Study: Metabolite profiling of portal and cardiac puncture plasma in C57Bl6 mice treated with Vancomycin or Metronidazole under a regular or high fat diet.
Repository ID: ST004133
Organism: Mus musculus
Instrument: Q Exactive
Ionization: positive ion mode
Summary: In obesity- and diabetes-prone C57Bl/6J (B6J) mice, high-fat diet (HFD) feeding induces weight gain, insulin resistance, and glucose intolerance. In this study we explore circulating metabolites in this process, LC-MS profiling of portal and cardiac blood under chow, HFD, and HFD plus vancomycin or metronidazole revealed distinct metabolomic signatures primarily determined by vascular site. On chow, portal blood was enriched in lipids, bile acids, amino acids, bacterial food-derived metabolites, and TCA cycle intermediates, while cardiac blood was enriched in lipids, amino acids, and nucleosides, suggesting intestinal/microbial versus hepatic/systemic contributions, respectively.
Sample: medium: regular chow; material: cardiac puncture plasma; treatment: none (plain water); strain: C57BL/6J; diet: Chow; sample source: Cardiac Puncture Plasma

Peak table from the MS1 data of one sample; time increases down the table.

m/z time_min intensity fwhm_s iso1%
80.020 5.15 1.7e6 2 -
391.099 5.15 7.4e5 4 14
204.055 5.15 5.5e5 5 -
307.024 5.15 3.7e5 5 -
159.027 5.15 3.5e5 15 -
416.282 5.15 2.1e5 6 -
81.025 5.16 4.5e5 2 -
573.404 5.16 3.3e5 8 -
85.039 5.16 2.5e5 16 -
300.199 5.17 2.6e6 7 15
239.147 5.17 1.5e6 25 -
283.173 5.17 1.1e6 7 -
263.072 5.17 8.9e5 11 9
219.025 5.17 2.8e5 6 -
602.926 5.17 2.3e5 6 50
74.096 5.17 1.9e6 2 -
256.067 5.17 2.0e5 4 -
328.230 5.18 3.1e5 7 -
682.477 5.18 2.2e5 6 -
305.155 5.18 2.0e5 7 -
298.112 5.18 1.2e6 7 -
573.905 5.18 2.1e5 6 44
284.176 5.18 1.8e5 8 -
166.071 5.19 4.1e5 5 -
682.979 5.19 1.7e5 6 45
544.384 5.20 2.5e5 8 -
320.094 5.20 3.3e5 6 20
240.179 5.21 3.3e5 65 -
653.959 5.22 1.8e5 8 -
103.050 5.23 4.0e5 8 -
235.091 5.24 2.9e5 7 15
273.046 5.24 8.9e5 8 11
653.457 5.24 2.5e5 8 36
74.096 5.25 2.3e6 10 -
280.148 5.25 1.2e6 7 -
342.136 5.25 4.6e5 1 -
505.386 5.25 2.1e5 3 11
284.204 5.25 3.2e5 15 -
178.089 5.26 7.7e5 5 8
364.118 5.26 1.8e5 2 -
260.073 5.26 9.2e5 10 -
137.045 5.27 1.2e6 3 -
238.092 5.27 4.3e5 6 -
114.091 5.27 3.9e5 7 6
342.136 5.27 5.1e5 1 -
264.132 5.28 2.2e5 21 -
624.437 5.28 3.2e5 8 71
291.067 5.28 2.0e5 11 8
130.158 5.29 1.3e6 17 -
83.060 5.29 7.6e5 2 7
257.111 5.31 3.3e5 5 -
595.919 5.33 1.9e5 7 -
550.625 5.33 1.3e6 4 35
132.076 5.33 5.1e5 1 -
140.999 5.33 4.3e5 19 -
162.075 5.33 3.8e5 1 -
342.137 5.33 3.2e5 1 -
364.118 5.33 2.9e5 1 -
180.085 5.33 2.8e5 1 -
130.049 5.33 2.3e5 1 -
114.065 5.33 2.1e5 19 -
277.087 5.34 5.2e5 7 -
158.026 5.34 1.1e6 48 -
595.417 5.34 2.8e5 8 -
704.490 5.34 2.0e5 8 -
223.987 5.35 2.6e5 27 -
83.060 5.35 8.5e5 5 -
233.061 5.35 7.7e5 8 -
144.981 5.35 7.6e5 25 -
522.594 5.36 2.6e5 3 36
211.042 5.36 2.6e5 13 -
566.396 5.36 2.0e5 8 25
130.158 5.36 1.2e6 2 -
85.039 5.36 2.0e5 9 -
196.153 5.37 3.0e5 24 -
173.077 5.37 2.6e5 19 -
675.470 5.37 2.3e5 8 78
472.272 5.37 1.7e5 7 21
540.423 5.38 2.1e5 5 -
646.450 5.38 3.0e5 7 61
190.049 5.39 8.0e5 3 13
527.400 5.40 3.2e5 3 40
130.158 5.41 1.3e6 5 -
220.062 5.41 2.9e5 7 10
306.078 5.41 2.3e5 5 -
244.060 5.41 2.1e5 8 -
296.043 5.41 2.0e5 17 -
74.096 5.41 2.3e6 4 -
83.060 5.41 7.9e5 2 -
144.981 5.42 9.3e5 8 7
74.096 5.45 2.3e6 6 -
203.034 5.45 3.6e5 4 11
183.112 5.45 5.4e5 5 11
182.984 5.45 2.9e5 9 -
80.024 5.45 1.5e6 1 -
465.166 5.45 3.5e5 3 23
201.983 5.46 1.2e6 5 4
617.429 5.46 2.6e5 6 57
205.067 5.46 1.8e6 9 6
260.051 5.46 2.7e5 5 12
226.109 5.46 2.6e5 5 13
155.053 5.47 7.5e5 3 5
181.052 5.47 6.8e5 6 6
697.483 5.47 1.8e5 6 77
708.141 5.47 1.2e6 4 35
248.062 5.47 5.2e5 3 12
312.128 5.48 3.1e5 4 13
141.003 5.48 3.0e5 7 -
226.081 5.49 1.2e6 4 11
798.534 5.49 1.8e5 2 45
774.536 5.50 1.3e6 3 50
138.054 5.50 1.9e5 13 -
80.024 5.50 1.4e6 3 -
216.084 5.50 7.3e5 76 -
780.581 5.50 6.5e5 9 -
112.050 5.50 2.5e5 5 -
140.106 5.51 2.8e5 11 12
772.520 5.51 1.8e5 3 62
151.096 5.51 8.2e5 71 -
125.070 5.51 6.2e5 2 -
762.536 5.52 3.3e5 3 42
752.551 5.52 2.0e6 3 47
327.199 5.53 2.4e5 6 -
80.024 5.54 1.1e6 1 -
144.065 5.54 1.7e5 14 -
344.225 5.54 1.9e6 6 15
215.092 5.54 1.7e6 79 -
724.521 5.54 1.4e6 3 43
734.505 5.54 1.8e5 3 -
214.080 5.54 1.7e5 11 -
788.514 5.55 2.7e5 3 -
367.235 5.55 2.0e5 4 -
778.567 5.56 2.7e6 3 50
722.506 5.56 3.4e5 3 41
549.413 5.56 2.7e5 3 -
387.355 5.56 2.6e5 3 23
360.336 5.57 1.4e6 3 27
428.246 5.57 4.1e5 9 26
668.463 5.57 2.0e5 6 -
385.086 5.57 2.3e6 3 22
388.391 5.57 5.5e5 3 35
782.598 5.58 6.7e5 4 46
186.075 5.58 3.8e5 12 -
74.096 5.58 2.0e6 4 -
204.085 5.58 1.3e6 13 -
754.567 5.58 1.3e6 4 43
222.096 5.58 9.7e5 13 10
83.060 5.58 8.6e5 32 -
267.153 5.58 6.7e5 6 11
84.945 5.58 4.2e5 3 -
781.585 5.58 3.2e5 5 -
84.943 5.58 2.7e5 3 -
85.056 5.58 1.8e5 3 -
762.499 5.59 4.1e5 4 46
750.535 5.59 2.0e6 4 53
729.556 5.59 2.4e5 5 -
728.552 5.61 6.1e5 4 -
140.999 5.61 3.9e5 3 -
394.321 5.61 1.9e5 3 26
726.536 5.61 5.0e5 3 46
332.307 5.61 3.8e5 6 24
738.500 5.61 8.3e5 3 46
771.565 5.61 3.6e5 3 50
342.370 5.61 2.9e5 3 26
168.122 5.61 1.8e5 62 -
474.203 5.61 1.8e5 3 26
130.158 5.62 1.2e6 8 -
700.521 5.62 6.9e5 3 43
745.491 5.62 3.0e5 3 53
164.073 5.63 3.3e5 4 -
100.075 5.63 2.3e5 70 -
276.068 5.64 1.2e6 4 13
173.091 5.64 5.9e5 5 -
758.597 5.64 5.5e5 4 52
185.127 5.65 3.9e5 4 12
368.286 5.65 2.3e5 4 28
82.726 5.65 1.8e5 3 -
747.564 5.65 2.8e5 3 24
393.308 5.65 2.0e5 3 18
366.289 5.66 7.3e5 4 -
581.329 5.66 1.8e5 4 38
730.567 5.66 1.5e6 3 47
730.531 5.66 2.0e5 3 52
348.323 5.67 2.6e5 8 -
760.611 5.67 2.2e5 4 41
226.142 5.67 6.3e5 6 15
714.501 5.67 3.9e5 3 -
391.281 5.67 2.4e5 71 -
516.298 5.67 2.3e5 6 -
79.611 5.67 2.2e5 3 -
270.313 5.69 5.9e5 3 18
677.241 5.69 3.2e5 4 42
571.425 5.69 2.9e5 3 69
702.537 5.69 3.9e5 3 47
428.186 5.69 3.3e5 3 24
704.552 5.70 2.7e5 3 31
231.082 5.70 2.0e5 12 -
122.096 5.71 3.9e5 64 -
130.158 5.72 1.4e6 3 -
340.355 5.73 1.9e6 5 25
